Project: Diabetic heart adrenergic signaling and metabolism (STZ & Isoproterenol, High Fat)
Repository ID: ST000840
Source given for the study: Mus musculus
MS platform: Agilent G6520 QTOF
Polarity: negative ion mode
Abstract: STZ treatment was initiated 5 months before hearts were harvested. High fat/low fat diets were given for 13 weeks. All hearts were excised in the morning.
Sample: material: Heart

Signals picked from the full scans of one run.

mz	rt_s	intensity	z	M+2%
327.031	636	8.0e2	-	-
156.956	636	6.9e2	-	-
271.101	637	8.6e2	-	-
182.924	638	9.2e2	-	-
233.925	638	6.0e2	-	-
208.072	639	7.0e2	-	-
233.046	642	1.1e3	-	-
198.956	642	9.1e2	-	-
196.903	642	6.7e2	-	-
181.001	642	6.5e2	-	-
433.298	642	5.9e2	-	-
289.061	643	8.5e2	-	-
459.072	643	7.6e2	-	-
174.955	643	5.7e2	-	-
276.050	645	5.7e2	-	-
1159.992	647	9.1e2	1	54
285.099	648	8.5e2	-	-
603.965	648	6.0e2	-	-
406.161	648	6.0e2	-	-
635.214	649	1.4e3	-	-
249.036	650	1.0e3	-	-
248.895	650	6.1e2	-	-
339.036	653	7.0e2	-	-
134.972	653	5.7e2	-	-
603.957	654	7.4e2	-	-
599.236	655	5.7e2	-	-
134.975	657	5.7e2	-	-
234.921	658	5.8e2	-	-
248.973	659	9.1e2	-	-
289.064	661	7.2e2	-	-
275.102	661	6.8e2	-	-
327.027	662	9.1e2	-	-
433.291	662	7.0e2	-	-
519.110	662	6.1e2	-	-
128.037	664	1.1e3	-	-
367.246	664	7.1e2	-	-
258.850	664	6.5e2	-	-
444.138	665	7.7e2	-	-
1010.002	666	7.5e2	-	-
271.098	666	7.0e2	-	-
603.961	666	6.4e2	-	-
405.160	667	1.1e3	-	-
711.941	667	9.1e2	-	-
339.033	667	6.3e2	-	-
327.030	668	1.0e3	-	-
637.209	668	8.3e2	-	-
180.931	671	8.3e2	-	-
233.046	671	7.6e2	-	-
192.069	671	7.0e2	-	-
164.979	671	6.1e2	-	-
285.105	671	5.8e2	-	-
210.931	672	9.0e2	-	-
174.955	672	6.9e2	-	-
263.008	672	6.4e2	-	-
316.063	672	5.9e2	-	-
177.037	674	5.9e2	-	-
636.211	675	8.5e2	-	-
256.853	676	6.6e2	-	-
196.906	678	7.2e2	-	-
367.241	680	8.0e2	-	-
519.111	680	6.4e2	-	-
327.025	681	8.7e2	-	-
271.099	681	7.9e2	-	-
285.098	681	7.2e2	-	-
444.238	681	6.2e2	-	-
248.045	681	5.7e2	-	-
276.051	682	8.4e2	-	-
234.925	683	9.9e2	-	-
515.279	683	7.4e2	-	-
327.029	684	1.1e3	-	-
289.068	684	8.2e2	-	-
232.998	684	8.0e2	-	-
248.973	685	9.4e2	-	-
174.956	685	5.9e2	-	-
102.976	685	5.8e2	-	-
210.931	686	1.2e3	-	-
258.919	686	1.1e3	-	-
519.117	686	6.6e2	-	-
146.028	686	6.1e2	-	-
367.245	687	7.3e2	-	-
230.986	687	6.1e2	-	-
276.048	688	1.0e3	-	-
275.106	688	7.1e2	-	-
180.927	688	6.8e2	-	-
288.909	689	9.3e2	-	-
198.894	689	8.1e2	-	-
421.228	689	7.9e2	-	-
180.930	689	6.8e2	-	-
326.033	689	6.8e2	-	-
489.280	690	7.0e2	-	-
329.092	691	6.4e2	-	-
503.277	691	6.1e2	-	-
447.263	693	6.0e2	-	-
473.278	695	6.5e2	-	-
199.806	696	1.1e3	-	-
472.250	696	6.1e2	-	-
444.132	697	7.7e2	-	-
134.972	697	7.4e2	-	-
285.100	697	6.5e2	-	-
407.280	697	6.3e2	-	-
